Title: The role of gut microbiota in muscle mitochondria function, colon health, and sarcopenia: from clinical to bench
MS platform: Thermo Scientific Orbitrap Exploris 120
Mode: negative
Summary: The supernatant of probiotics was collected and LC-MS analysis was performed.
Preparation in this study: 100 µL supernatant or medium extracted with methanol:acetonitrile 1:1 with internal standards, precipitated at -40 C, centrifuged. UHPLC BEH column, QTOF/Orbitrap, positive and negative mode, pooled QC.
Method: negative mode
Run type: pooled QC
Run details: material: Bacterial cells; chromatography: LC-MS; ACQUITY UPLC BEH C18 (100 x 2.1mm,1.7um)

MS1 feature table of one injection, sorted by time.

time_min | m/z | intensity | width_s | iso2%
4.71 | 821.9 | 2.1e5 | 2 | -
4.71 | 643.5 | 2.0e5 | 3 | -
4.71 | 965.4 | 1.9e5 | 3 | -
4.71 | 643.2 | 1.7e5 | 3 | -
4.71 | 965.9 | 1.7e5 | 3 | -
4.71 | 758.3 | 1.7e5 | 3 | -
4.71 | 1096.9 | 1.6e5 | 3 | -
4.71 | 758.9 | 1.2e5 | 3 | -
4.71 | 471.7 | 1.2e5 | 3 | -
4.71 | 631.7 | 1.2e5 | 3 | -
4.71 | 822.4 | 1.1e5 | 3 | -
4.71 | 691.3 | 1.1e5 | 3 | -
4.71 | 1097.4 | 1.1e5 | 5 | -
4.71 | 630.7 | 8.6e4 | 4 | -
4.71 | 825.3 | 7.4e4 | 4 | -
4.72 | 731.6 | 2.6e5 | 3 | -
4.72 | 895.3 | 1.3e5 | 5 | -
4.72 | 683.2 | 1.3e5 | 3 | -
4.72 | 135.0 | 8.3e4 | 4 | -
4.72 | 787.8 | 7.6e4 | 3 | -
4.72 | 784.9 | 7.3e4 | 3 | -
4.74 | 618.7 | 1.2e6 | 3 | -
4.74 | 619.2 | 6.2e5 | 3 | -
4.74 | 863.8 | 1.4e5 | 3 | -
4.74 | 894.8 | 1.2e5 | 4 | -
4.74 | 864.3 | 1.1e5 | 3 | -
4.74 | 793.8 | 9.8e4 | 3 | -
4.74 | 102.0 | 9.1e4 | 51 | -
4.75 | 314.9 | 1.1e5 | 4 | -
4.75 | 717.9 | 8.0e4 | 3 | -
4.76 | 405.1 | 6.1e5 | 4 | -
4.77 | 269.2 | 1.0e5 | 19 | -
4.78 | 717.5 | 1.7e5 | 9 | -
4.78 | 565.2 | 1.4e5 | 3 | -
4.78 | 812.8 | 8.0e4 | 5 | -
4.79 | 497.3 | 1.2e5 | 7 | -
4.79 | 613.3 | 8.9e4 | 5 | -
4.80 | 217.1 | 5.0e5 | 5 | -
4.81 | 347.2 | 1.5e6 | 3 | -
4.81 | 695.4 | 1.4e6 | 5 | 6
4.81 | 156.1 | 1.1e6 | 5 | -
4.81 | 271.1 | 6.4e5 | 10 | -
4.81 | 317.1 | 6.0e5 | 7 | -
4.81 | 967.5 | 4.2e5 | 5 | 10
4.81 | 554.3 | 2.4e5 | 3 | -
4.81 | 869.6 | 2.0e5 | 5 | -
4.81 | 581.3 | 1.4e5 | 5 | -
4.81 | 918.5 | 1.3e5 | 3 | -
4.81 | 621.3 | 1.1e5 | 7 | -
4.81 | 1006.1 | 9.3e4 | 3 | -
4.81 | 655.4 | 8.9e4 | 10 | -
4.81 | 1005.6 | 8.1e4 | 4 | -
4.81 | 829.5 | 8.1e4 | 3 | -
4.81 | 470.2 | 7.7e4 | 5 | -
4.83 | 369.2 | 4.5e5 | 4 | -
4.83 | 530.3 | 3.1e5 | 2 | -
4.83 | 793.4 | 1.9e5 | 6 | -
4.83 | 891.4 | 1.7e5 | 9 | -
4.84 | 75.0 | 4.3e5 | 53 | -
4.84 | 989.5 | 1.2e5 | 5 | -
4.84 | 543.3 | 1.1e5 | 5 | -
4.84 | 110.0 | 1.0e5 | 45 | -
4.85 | 177.0 | 1.6e6 | 47 | -
4.85 | 133.0 | 9.6e5 | 15 | -
4.85 | 161.0 | 9.0e5 | 12 | -
4.85 | 147.0 | 6.5e5 | 43 | -
4.85 | 165.0 | 2.3e5 | 5 | -
4.85 | 1065.5 | 1.3e5 | 6 | -
4.85 | 739.2 | 1.2e5 | 4 | -
4.86 | 619.3 | 2.2e6 | 7 | -
4.86 | 369.2 | 4.8e5 | 4 | -
4.86 | 469.2 | 3.2e5 | 7 | -
4.86 | 717.3 | 2.5e5 | 8 | -
4.86 | 467.1 | 2.3e5 | 11 | -
4.86 | 815.4 | 1.6e5 | 6 | -
4.86 | 188.1 | 1.0e5 | 9 | -
4.86 | 837.2 | 9.4e4 | 7 | -
4.86 | 236.1 | 8.1e4 | 7 | -
4.87 | 179.1 | 1.1e6 | 11 | -
4.87 | 445.2 | 9.8e5 | 8 | -
4.87 | 195.1 | 6.3e5 | 9 | -
4.87 | 119.0 | 2.4e5 | 67 | -
4.87 | 159.0 | 2.1e5 | 9 | -
4.87 | 327.2 | 2.1e5 | 8 | -
4.87 | 641.3 | 2.0e5 | 7 | -
4.87 | 487.2 | 1.7e5 | 5 | -
4.87 | 203.1 | 1.4e5 | 9 | -
4.87 | 220.1 | 1.3e5 | 14 | -
4.87 | 913.4 | 1.3e5 | 4 | -
4.87 | 250.1 | 1.0e5 | 7 | -
4.87 | 241.1 | 9.0e4 | 4 | -
4.88 | 543.2 | 7.9e5 | 9 | -
4.88 | 154.1 | 7.8e5 | 7 | -
4.88 | 132.0 | 5.6e5 | 11 | -
4.88 | 227.1 | 4.7e5 | 5 | -
4.88 | 309.2 | 3.0e5 | 7 | -
4.88 | 565.2 | 2.8e5 | 6 | -
4.88 | 283.3 | 2.6e5 | 5 | -
4.88 | 292.1 | 2.5e5 | 10 | -
4.88 | 641.1 | 2.0e5 | 6 | -
4.88 | 266.1 | 1.8e5 | 9 | -
4.88 | 548.3 | 1.7e5 | 4 | -
4.88 | 202.1 | 1.6e5 | 7 | -
4.88 | 739.3 | 1.5e5 | 5 | -
4.88 | 278.1 | 1.3e5 | 5 | -
4.88 | 135.0 | 1.1e5 | 11 | -
4.88 | 483.3 | 9.6e4 | 3 | -
4.88 | 185.1 | 8.6e4 | 38 | -
4.88 | 534.3 | 7.9e4 | 3 | -
4.88 | 211.1 | 7.4e4 | 8 | -
4.89 | 319.1 | 1.2e6 | 5 | -
4.89 | 325.2 | 6.3e5 | 5 | -
4.89 | 293.1 | 4.0e5 | 7 | -
4.89 | 128.0 | 3.3e5 | 61 | -
4.89 | 405.1 | 3.1e5 | 9 | -
4.89 | 341.2 | 2.7e5 | 5 | -
4.89 | 167.0 | 2.5e5 | 10 | -
4.89 | 391.0 | 2.4e5 | 9 | -
4.89 | 117.0 | 2.1e5 | 11 | -
4.89 | 313.1 | 2.0e5 | 6 | -
4.89 | 316.1 | 1.7e5 | 9 | -
4.89 | 115.0 | 1.4e5 | 41 | -
4.89 | 224.2 | 1.2e5 | 6 | -
4.89 | 489.2 | 8.8e4 | 5 | -
4.89 | 105.0 | 8.5e4 | 11 | -
4.89 | 815.3 | 8.4e4 | 9 | -
4.89 | 323.1 | 8.2e4 | 10 | -
4.90 | 176.1 | 5.5e5 | 9 | -
4.90 | 280.1 | 3.1e5 | 9 | -
4.90 | 293.1 | 2.7e5 | 15 | -
4.90 | 239.0 | 2.3e5 | 7 | -
4.90 | 118.1 | 2.1e5 | 12 | -
4.90 | 663.1 | 1.4e5 | 7 | -
4.90 | 246.0 | 1.1e5 | 15 | -
4.90 | 256.2 | 8.4e4 | 30 | -
4.90 | 212.1 | 7.8e4 | 6 | -
4.90 | 187.1 | 7.5e4 | 9 | -
4.90 | 685.1 | 7.3e4 | 6 | -
4.91 | 194.9 | 4.2e5 | 23 | -
4.91 | 104.0 | 1.7e5 | 13 | -
4.91 | 489.0 | 1.5e5 | 11 | -
4.91 | 100.0 | 9.4e4 | 32 | -
4.91 | 413.0 | 8.0e4 | 3 | -
4.93 | 90.0 | 4.2e5 | 43 | -
4.93 | 265.1 | 2.7e5 | 7 | -
4.95 | 176.9 | 4.1e5 | 23 | -
4.95 | 565.2 | 1.3e5 | 5 | -
4.96 | 178.0 | 1.3e5 | 23 | -
4.96 | 511.0 | 7.8e4 | 12 | -
4.96 | 587.0 | 7.4e4 | 12 | -
4.97 | 386.3 | 8.5e4 | 9 | -
4.98 | 413.0 | 9.3e4 | 11 | -
5.00 | 384.2 | 1.8e5 | 3 | -
5.02 | 281.2 | 1.1e5 | 9 | -
5.02 | 482.2 | 8.5e4 | 3 | -
5.03 | 314.9 | 1.6e5 | 23 | -
5.03 | 412.2 | 1.1e5 | 3 | -
5.03 | 335.1 | 1.1e5 | 4 | -
5.06 | 161.0 | 7.9e5 | 11 | -
5.06 | 108.0 | 7.7e4 | 12 | -
5.07 | 123.1 | 7.6e4 | 21 | -
5.09 | 435.2 | 1.5e5 | 4 | -
5.12 | 295.0 | 1.9e6 | 8 | -
5.12 | 124.0 | 5.9e5 | 45 | -
5.12 | 156.1 | 1.1e5 | 8 | -
5.13 | 269.2 | 9.2e4 | 13 | -
5.14 | 115.0 | 1.2e5 | 4 | -
5.15 | 283.3 | 2.5e5 | 24 | -
5.15 | 247.0 | 1.5e5 | 15 | -
5.15 | 281.2 | 9.7e4 | 8 | -
5.16 | 255.2 | 4.1e5 | 63 | -
5.16 | 307.1 | 1.8e5 | 4 | -
5.17 | 161.0 | 8.4e5 | 7 | -
5.17 | 296.0 | 2.2e5 | 21 | -
5.17 | 337.0 | 1.8e5 | 19 | -
5.17 | 198.9 | 1.6e5 | 29 | -
5.17 | 385.0 | 1.3e5 | 11 | -
5.18 | 159.0 | 1.4e5 | 19 | -
5.19 | 235.9 | 9.3e4 | 12 | -
5.21 | 373.0 | 1.1e6 | 15 | -
5.21 | 294.0 | 7.4e5 | 20 | -
5.21 | 312.9 | 2.2e5 | 13 | -
5.21 | 291.1 | 1.9e5 | 13 | -
5.21 | 297.0 | 1.2e5 | 19 | -
5.22 | 190.0 | 1.4e6 | 22 | -
5.22 | 215.1 | 1.4e5 | 16 | -
5.22 | 239.0 | 1.3e5 | 9 | -
5.22 | 330.9 | 1.0e5 | 9 | -
5.22 | 115.0 | 9.3e4 | 6 | -
5.22 | 391.0 | 7.9e4 | 7 | -
5.22 | 502.9 | 7.8e4 | 14 | -
5.23 | 174.9 | 1.5e6 | 16 | -
5.23 | 252.9 | 4.8e5 | 13 | -
5.23 | 172.0 | 1.6e5 | 18 | -
5.23 | 307.2 | 1.4e5 | 12 | -
5.24 | 281.2 | 8.8e4 | 23 | -
5.25 | 234.9 | 7.4e5 | 15 | -
5.25 | 167.0 | 1.6e5 | 27 | -
5.26 | 372.0 | 2.8e5 | 15 | -
5.26 | 374.0 | 2.0e5 | 10 | -
5.26 | 293.2 | 1.7e5 | 14 | -
5.26 | 451.0 | 9.9e4 | 9 | -
5.26 | 335.1 | 7.6e4 | 3 | -
5.27 | 239.0 | 1.6e5 | 13 | -
5.28 | 176.1 | 2.9e5 | 20 | -
5.28 | 237.0 | 1.7e5 | 21 | -
5.28 | 319.1 | 8.8e4 | 11 | -
5.28 | 260.9 | 7.6e4 | 14 | -
5.32 | 291.1 | 8.5e4 | 5 | -
5.33 | 315.0 | 1.5e5 | 17 | -
5.33 | 327.2 | 1.2e5 | 10 | -
5.34 | 283.3 | 2.0e5 | 3 | -
5.34 | 293.2 | 2.0e5 | 21 | -
5.34 | 326.1 | 8.4e4 | 17 | -
5.35 | 173.1 | 4.7e5 | 12 | -
5.35 | 155.0 | 3.7e5 | 50 | -
5.35 | 292.1 | 1.5e5 | 9 | -
5.38 | 197.0 | 1.5e5 | 12 | -
5.38 | 335.9 | 7.2e4 | 32 | -
5.39 | 327.2 | 1.0e5 | 11 | -
5.39 | 227.1 | 9.6e4 | 20 | -
5.39 | 271.0 | 8.7e4 | 14 | -
5.40 | 283.3 | 2.0e5 | 6 | -
5.41 | 232.9 | 1.4e5 | 15 | -
5.41 | 174.0 | 1.3e5 | 17 | -
5.41 | 283.0 | 1.0e5 | 31 | -
5.43 | 336.9 | 3.0e5 | 27 | -
5.43 | 301.0 | 7.9e4 | 30 | -
5.43 | 208.9 | 7.7e4 | 26 | -
5.53 | 283.3 | 1.9e5 | 5 | -
5.56 | 106.0 | 1.6e5 | 8 | -
5.59 | 283.3 | 1.9e5 | 4 | -
5.62 | 418.9 | 9.5e4 | 23 | -
5.71 | 283.3 | 2.0e5 | 8 | -
5.76 | 119.0 | 9.1e4 | 5 | -
5.88 | 283.3 | 2.2e5 | 9 | -
5.95 | 293.2 | 1.3e5 | 13 | -
5.98 | 283.3 | 2.5e5 | 6 | -
